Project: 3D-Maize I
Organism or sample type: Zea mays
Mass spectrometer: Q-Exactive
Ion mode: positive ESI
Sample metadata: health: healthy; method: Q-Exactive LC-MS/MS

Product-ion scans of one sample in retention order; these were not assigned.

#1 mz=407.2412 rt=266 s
407.240: 100
385.136: 3
384.256: 2
368.130: 11
367.120: 51
350.117: 4
349.109: 19
341.289: 2
309.171: 3
209.956: 2
155.072: 3
133.067: 7
123.118: 3

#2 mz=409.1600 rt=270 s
409.162: 100
224.030: 2
202.109: 3
133.066: 3
132.171: 1
123.118: 2
109.102: 2
95.087: 2
81.071: 2

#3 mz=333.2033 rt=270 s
333.203: 100
289.183: 5
227.261: 4
135.081: 4
123.118: 16
107.087: 7
105.918: 4
95.087: 4
90.978: 5
87.045: 15
87.040: 4
81.071: 9

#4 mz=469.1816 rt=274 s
469.182: 84
319.115: 43
134.070: 10
133.065: 100

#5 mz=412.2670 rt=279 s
412.267: 100
351.256: 1
310.278: 1
279.127: 2
266.213: 4
228.132: 3
227.125: 22
209.117: 2
135.082: 1
134.069: 2
133.065: 22
129.056: 3
119.086: 7
111.045: 2
107.087: 2
87.045: 1
83.050: 1

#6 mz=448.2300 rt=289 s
433.206: 14
358.165: 7
297.133: 10
279.123: 9
155.072: 13
151.075: 6
134.068: 12
133.065: 100
129.055: 5

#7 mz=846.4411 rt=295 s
416.214: 5
415.211: 17
281.138: 5
135.080: 27
120.089: 9
119.086: 100
107.086: 4

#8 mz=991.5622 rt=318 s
991.559: 100
830.527: 3
829.513: 2
698.358: 10
697.341: 36
560.636: 2
536.302: 3
535.288: 15
511.784: 2
405.144: 10
347.100: 3
243.086: 2
177.025: 2
133.088: 2
97.030: 3
95.087: 2
93.071: 3
91.056: 2
91.040: 2
85.030: 6
81.071: 2
79.055: 2

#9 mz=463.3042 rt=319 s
463.304: 96
446.296: 35
445.292: 100
445.235: 5
159.118: 5
119.086: 4
107.087: 5
81.071: 7

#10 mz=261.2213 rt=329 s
243.211: 100
177.163: 31
176.158: 37
175.151: 62
173.132: 35
163.150: 60
161.133: 68
159.119: 38
149.132: 75
147.117: 43
145.101: 30
135.117: 79
133.101: 47
121.101: 87
119.086: 48
109.102: 47
107.086: 65
105.070: 28
95.086: 72
93.070: 73
81.070: 73
79.055: 32

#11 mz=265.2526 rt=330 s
247.242: 31
225.188: 15
225.127: 20
165.166: 12
163.150: 15
149.132: 28
137.134: 23
135.117: 39
133.103: 14
123.117: 44
121.101: 45
111.117: 20
109.101: 78
107.087: 23
99.045: 15
98.985: 43
97.102: 43
95.086: 100
93.070: 24
85.066: 15
83.086: 49
81.070: 72

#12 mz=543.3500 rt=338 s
543.350: 100
211.097: 1
133.088: 1
121.103: 1
109.103: 1
107.087: 1
95.087: 1
93.071: 1
89.061: 1
81.071: 1

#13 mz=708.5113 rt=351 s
665.460: 4
664.457: 23
663.453: 37
609.398: 4
608.394: 26
607.391: 49
552.331: 24
551.328: 51
497.272: 5
496.269: 40
495.265: 100
440.206: 17
439.203: 55
384.144: 7
383.140: 28
327.077: 10

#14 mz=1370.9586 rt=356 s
708.511: 5
664.457: 23
663.453: 53
608.394: 15
607.391: 41
552.332: 17
551.328: 53
496.269: 29
495.266: 100
440.206: 11
439.203: 48
383.140: 17
327.077: 4

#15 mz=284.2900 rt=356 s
159.119: 16
121.102: 20
109.102: 19
103.077: 21
102.093: 63
97.103: 20
95.087: 25
93.071: 19
88.077: 100
83.087: 18
81.071: 20

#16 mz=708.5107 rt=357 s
665.460: 6
664.457: 30
663.453: 43
609.398: 7
608.394: 33
607.391: 52
553.334: 5
552.332: 25
551.328: 51
497.272: 8
496.269: 48
495.266: 100
440.207: 24
439.203: 61
384.144: 11
383.140: 33
327.078: 11

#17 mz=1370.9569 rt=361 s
708.511: 6
664.456: 26
663.453: 58
608.394: 16
607.391: 41
552.331: 16
551.328: 49
496.269: 31
495.265: 100
440.206: 13
439.203: 51
383.140: 20
327.077: 5

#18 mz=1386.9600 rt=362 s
664.457: 46
663.454: 95
608.397: 18
607.392: 55
552.331: 16
551.328: 57
496.270: 30
495.266: 100
440.214: 8
439.203: 42
383.141: 15

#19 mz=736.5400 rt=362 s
664.469: 18
663.454: 32
608.399: 10
607.393: 37
552.339: 8
551.328: 33
551.263: 6
521.449: 17
520.438: 43
498.387: 6
496.278: 17
495.266: 91
474.389: 22
439.202: 35
383.148: 17
311.300: 20
236.149: 57
144.104: 10
125.099: 5
95.086: 7
75.100: 100
75.056: 6

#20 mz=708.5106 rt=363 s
665.461: 5
664.456: 29
663.453: 49
609.397: 5
608.394: 31
607.391: 58
552.332: 23
551.328: 49
497.272: 5
496.269: 41
495.266: 100
440.206: 22
439.203: 64
384.144: 10
383.140: 35
327.077: 14

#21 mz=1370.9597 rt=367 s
709.515: 4
708.512: 8
664.457: 36
663.453: 94
608.395: 19
607.391: 53
552.331: 17
551.329: 53
496.269: 29
495.266: 100
440.207: 11
439.203: 52
384.143: 4
383.141: 17

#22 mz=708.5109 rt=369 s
665.460: 4
664.457: 30
663.453: 46
609.397: 5
608.394: 31
607.391: 61
552.332: 25
551.328: 56
497.271: 6
496.269: 39
495.265: 100
440.206: 17
439.203: 55
384.144: 8
383.140: 27
327.078: 11

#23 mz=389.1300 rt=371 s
358.116: 4
357.107: 20
330.121: 8
329.113: 41
311.108: 12
283.113: 18
241.100: 4
173.083: 6
167.036: 13
155.072: 19
149.023: 100

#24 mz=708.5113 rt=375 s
665.462: 4
664.457: 24
663.453: 39
609.397: 4
608.394: 26
607.391: 48
552.332: 23
551.328: 49
497.271: 5
496.269: 38
495.266: 100
440.207: 18
439.203: 56
384.143: 8
383.140: 30
327.077: 10

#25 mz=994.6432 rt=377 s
835.865: 4
521.364: 7
520.356: 48
476.307: 16
475.297: 27
420.243: 7
419.237: 38
364.176: 26
363.172: 100
308.115: 7
307.109: 51
251.051: 21
95.087: 4

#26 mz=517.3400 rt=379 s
475.296: 11
420.237: 10
419.234: 38
364.176: 22
363.172: 100
308.113: 14
307.109: 61
252.050: 8
251.047: 50

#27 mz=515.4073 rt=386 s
237.110: 24
194.123: 12
193.120: 100

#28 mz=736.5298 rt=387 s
736.527: 100
647.424: 13
592.336: 2
591.363: 4
535.308: 10
482.317: 2
479.243: 3
474.380: 11
456.376: 3
258.798: 2
236.149: 23
194.811: 2
121.102: 2
109.103: 2
95.087: 7
85.078: 7
81.071: 3
79.056: 1

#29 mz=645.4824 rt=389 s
591.369: 8
535.300: 11
479.245: 7
423.180: 7
404.213: 10
403.208: 26
368.212: 22
367.209: 100
191.104: 29
95.087: 6

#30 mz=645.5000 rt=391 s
645.503: 68
368.212: 25
367.209: 100
366.203: 7
365.200: 8
191.107: 20
109.103: 8
95.087: 11
81.071: 7

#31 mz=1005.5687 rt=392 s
939.581: 15
938.589: 63
937.583: 100
681.340: 16
659.376: 12
519.300: 5
405.144: 4

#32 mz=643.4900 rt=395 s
643.487: 51
401.235: 4
367.210: 34
366.196: 21
365.193: 100
225.113: 8
109.103: 8
95.087: 13
81.071: 12

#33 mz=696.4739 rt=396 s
680.451: 38
679.447: 74
624.388: 55
623.386: 98
568.328: 35
567.323: 79
549.323: 11
512.265: 36
511.261: 100
496.279: 12
495.266: 33
494.256: 14
493.250: 36
455.199: 23
440.206: 24
439.203: 72
438.199: 10
437.189: 30
384.145: 15
383.140: 48
381.127: 16
327.077: 23

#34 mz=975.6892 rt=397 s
975.689: 100
778.768: 3
736.664: 3
698.475: 5
697.465: 16
682.484: 5
681.472: 17
634.464: 3
633.460: 3
553.783: 3
366.239: 8
365.230: 39
335.262: 5
145.103: 3
133.103: 4
121.103: 4
107.087: 3
105.072: 4
95.087: 10
93.071: 5
81.071: 5
79.055: 9

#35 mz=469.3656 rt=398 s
469.365: 100
360.789: 2
351.260: 2
322.670: 1
207.104: 3
123.118: 2
109.103: 2
97.102: 2
95.087: 3
83.087: 2
81.071: 2

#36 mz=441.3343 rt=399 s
441.332: 100
424.429: 5
423.427: 6
374.239: 3
371.214: 3
359.186: 3
277.976: 3
202.110: 4
175.039: 40
123.118: 4
109.103: 11
97.103: 10
95.087: 13
94.973: 2
87.046: 11
85.066: 2
83.087: 4
81.071: 4
77.082: 2
75.996: 2

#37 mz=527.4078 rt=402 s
250.113: 18
249.110: 100
249.086: 5
95.087: 5

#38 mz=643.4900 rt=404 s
643.488: 100
512.569: 4
403.282: 32
367.209: 45
366.202: 9
365.193: 74
363.182: 5
347.187: 5
317.214: 6
303.194: 27
227.131: 5
195.101: 8
159.117: 5
135.118: 5
123.118: 5
121.103: 6
119.087: 5
109.102: 8
107.087: 6
95.087: 22
83.087: 6
81.071: 5

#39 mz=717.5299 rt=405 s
717.527: 100
700.520: 11
699.515: 24
661.374: 6
660.366: 6
632.473: 8
631.454: 16
621.492: 3
605.309: 3
535.401: 3
498.292: 6
497.279: 22
461.295: 6
455.205: 8
444.287: 3
443.277: 16
388.254: 12
387.251: 35
375.219: 3
109.102: 5
95.087: 6
81.071: 6

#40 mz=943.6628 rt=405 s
943.661: 100
666.451: 4
665.453: 18
650.458: 5
649.442: 18
633.460: 5
334.211: 4
333.204: 34
172.098: 5
159.119: 4
147.118: 4
133.103: 4
121.102: 3
119.087: 3
109.102: 3
107.087: 4
105.071: 4
95.087: 8
93.071: 9
91.055: 4
81.071: 10
79.056: 9

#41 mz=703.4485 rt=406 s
671.382: 10
637.468: 9
636.467: 52
635.465: 100
575.513: 6
357.247: 5
95.087: 6
90.978: 5
81.071: 5

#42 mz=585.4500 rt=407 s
308.155: 21
307.151: 100
307.118: 5
109.102: 4
81.071: 5

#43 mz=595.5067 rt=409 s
595.507: 33
318.212: 23
317.208: 100
299.198: 12
81.070: 4

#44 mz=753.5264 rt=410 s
753.526: 100
724.532: 4
723.531: 6
722.514: 4
721.498: 9
475.304: 8
443.285: 8
389.269: 2
388.253: 11
388.209: 2
387.251: 43
335.263: 2
313.278: 2
95.087: 2
81.071: 5

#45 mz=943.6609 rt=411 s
943.662: 100
776.551: 2
666.449: 2
665.439: 15
650.463: 7
649.442: 12
634.461: 3
633.458: 7
334.211: 6
333.204: 30
317.215: 2
147.118: 2
133.102: 3
131.087: 2
121.103: 2
119.087: 2
107.087: 2
105.071: 6
95.087: 8
93.071: 9
81.071: 7
79.055: 3

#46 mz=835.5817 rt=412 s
835.584: 100
818.588: 7
817.584: 10
611.474: 33
574.498: 7
573.494: 9
501.263: 6
336.267: 8
335.265: 43
325.147: 6
314.282: 26
313.273: 64
300.876: 5
261.226: 25
172.099: 9
161.134: 5
121.102: 6
109.102: 20
107.087: 9
95.087: 29
87.045: 5
81.071: 27

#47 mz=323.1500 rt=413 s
323.146: 100
288.248: 1
251.125: 10
217.109: 2
137.097: 2
123.118: 2
113.061: 2
97.103: 2
95.087: 2
93.071: 1

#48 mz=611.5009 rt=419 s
611.500: 100
335.223: 2
335.188: 7
334.213: 10
333.203: 36
333.170: 5
315.198: 8
207.102: 1
124.120: 1
123.118: 2
109.102: 5
95.087: 3
95.051: 6
93.071: 2
89.061: 2
81.071: 3

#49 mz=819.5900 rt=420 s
819.586: 100
801.589: 4
656.552: 5
655.553: 11
500.600: 4
392.224: 6
251.769: 3
218.857: 3
196.156: 3
195.103: 3
172.913: 3
160.089: 3
158.118: 27
158.083: 13
109.102: 3
107.087: 3
92.951: 3

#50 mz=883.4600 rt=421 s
883.460: 98
606.240: 22
605.237: 100
329.028: 35
323.200: 13
289.001: 6
270.986: 24

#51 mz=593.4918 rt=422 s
593.491: 17
316.197: 19
315.193: 100
95.087: 5
81.071: 7

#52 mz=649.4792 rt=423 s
649.479: 100
615.502: 1
469.360: 7
468.357: 16
341.310: 1
257.119: 2
243.103: 1
219.178: 2
204.112: 7
191.107: 1
165.093: 2
147.043: 1
121.102: 1
109.102: 1
105.071: 1
95.087: 2
81.071: 2

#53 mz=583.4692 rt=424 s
583.469: 10
237.110: 23
194.123: 11
193.120: 100

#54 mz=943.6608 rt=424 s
943.663: 100
898.652: 6
897.645: 6
877.492: 10
817.562: 7
685.927: 5
667.467: 8
666.451: 14
665.454: 21
633.460: 8
350.210: 5
349.205: 24
334.320: 5
333.207: 10
133.102: 6
121.102: 6
109.102: 7
107.087: 11
95.087: 16
93.071: 16
81.071: 22
79.055: 10

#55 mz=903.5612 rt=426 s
903.555: 78
886.561: 30
885.547: 30
826.547: 13
825.546: 16
635.300: 15
607.297: 16
606.281: 47
593.284: 18
575.274: 19
533.264: 16
521.248: 20
520.245: 66
519.239: 54
515.254: 15
505.234: 26
493.256: 21
492.252: 60
473.242: 18
461.229: 46
460.225: 100
459.219: 20

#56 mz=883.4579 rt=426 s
883.464: 100
607.254: 4
606.240: 40
605.237: 98
329.028: 38
323.202: 17
286.984: 4
270.985: 25

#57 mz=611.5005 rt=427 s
611.502: 56
335.182: 32
334.207: 25
333.203: 100
333.167: 6
332.197: 4
316.197: 7
315.193: 31
165.093: 8

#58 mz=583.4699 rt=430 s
583.469: 25
305.177: 4
237.110: 26
194.123: 11
193.120: 100

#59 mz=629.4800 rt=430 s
587.441: 17
586.438: 41
531.380: 17
530.376: 46
475.316: 29
474.313: 100
474.250: 4
419.253: 10
418.250: 46
363.198: 5
362.188: 21
352.217: 7
351.214: 34
306.125: 8

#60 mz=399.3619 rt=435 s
399.362: 97
381.351: 10
311.296: 7
149.135: 4
135.119: 4
123.082: 8
110.070: 7
109.103: 7
109.067: 100
98.070: 7
97.103: 6
97.066: 95
95.087: 9
83.087: 5
83.051: 7
81.071: 9

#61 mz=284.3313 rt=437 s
284.331: 100
269.250: 1
251.202: 1
245.114: 1
239.131: 1
238.127: 2
182.098: 1
151.114: 1
148.982: 13
120.989: 3
95.087: 1
81.071: 1

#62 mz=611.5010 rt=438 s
611.502: 44
335.182: 74
334.207: 23
333.203: 100

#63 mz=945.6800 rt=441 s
945.677: 100
885.185: 3
811.629: 4
810.618: 11
668.471: 12
667.454: 38
352.221: 4
351.213: 62
281.246: 3
121.102: 3
119.087: 4
95.087: 10
93.071: 5
91.055: 3
81.071: 6
79.055: 8
